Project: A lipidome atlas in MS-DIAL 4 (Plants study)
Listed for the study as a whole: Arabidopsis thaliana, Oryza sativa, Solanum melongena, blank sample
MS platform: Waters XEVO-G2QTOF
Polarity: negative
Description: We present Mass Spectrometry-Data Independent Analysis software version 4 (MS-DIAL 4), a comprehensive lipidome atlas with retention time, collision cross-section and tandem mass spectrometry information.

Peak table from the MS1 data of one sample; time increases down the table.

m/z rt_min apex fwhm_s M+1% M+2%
130.043 3.16 4.0e2 2 - -
832.540 3.16 4.0e2 2 - -
840.547 3.16 3.0e2 5 - -
825.492 3.17 6.9e2 2 - -
949.502 3.17 6.6e2 1 - -
106.041 3.17 3.3e2 12 - -
816.541 3.17 3.0e2 2 - -
1071.623 3.17 2.7e2 3 - -
583.378 3.17 6.2e2 1 - -
967.513 3.17 5.2e2 3 50 -
811.481 3.17 4.3e2 3 - -
695.461 3.17 4.1e2 4 - -
907.449 3.17 3.6e2 1 - -
585.382 3.17 3.5e2 2 - -
807.536 3.18 6.4e2 3 - -
967.501 3.18 5.1e2 2 50 -
744.480 3.18 4.5e2 3 - -
1036.575 3.18 4.0e2 3 - -
951.504 3.18 3.9e2 3 - -
839.554 3.18 3.5e2 2 - -
870.525 3.18 5.5e2 4 - -
827.495 3.18 4.9e2 2 - -
842.584 3.18 3.9e2 3 - -
939.593 3.18 3.8e2 4 66 -
950.496 3.18 3.1e2 3 - -
771.491 3.19 3.3e2 2 - -
1047.642 3.19 2.9e2 4 - -
974.569 3.19 5.3e2 3 - -
852.503 3.19 4.4e2 5 - -
876.579 3.19 2.8e2 2 - -
990.588 3.20 3.2e2 2 - -
906.612 3.21 6.1e2 5 57 -
125.037 3.22 3.3e2 2 - -
671.475 3.22 3.0e2 4 - -
199.804 3.23 4.8e2 7 - -
819.562 3.23 4.7e2 7 - -
144.881 3.23 4.2e2 16 - -
993.600 3.23 3.3e2 5 - -
872.569 3.26 4.2e2 5 - -
231.929 3.26 2.9e2 9 - -
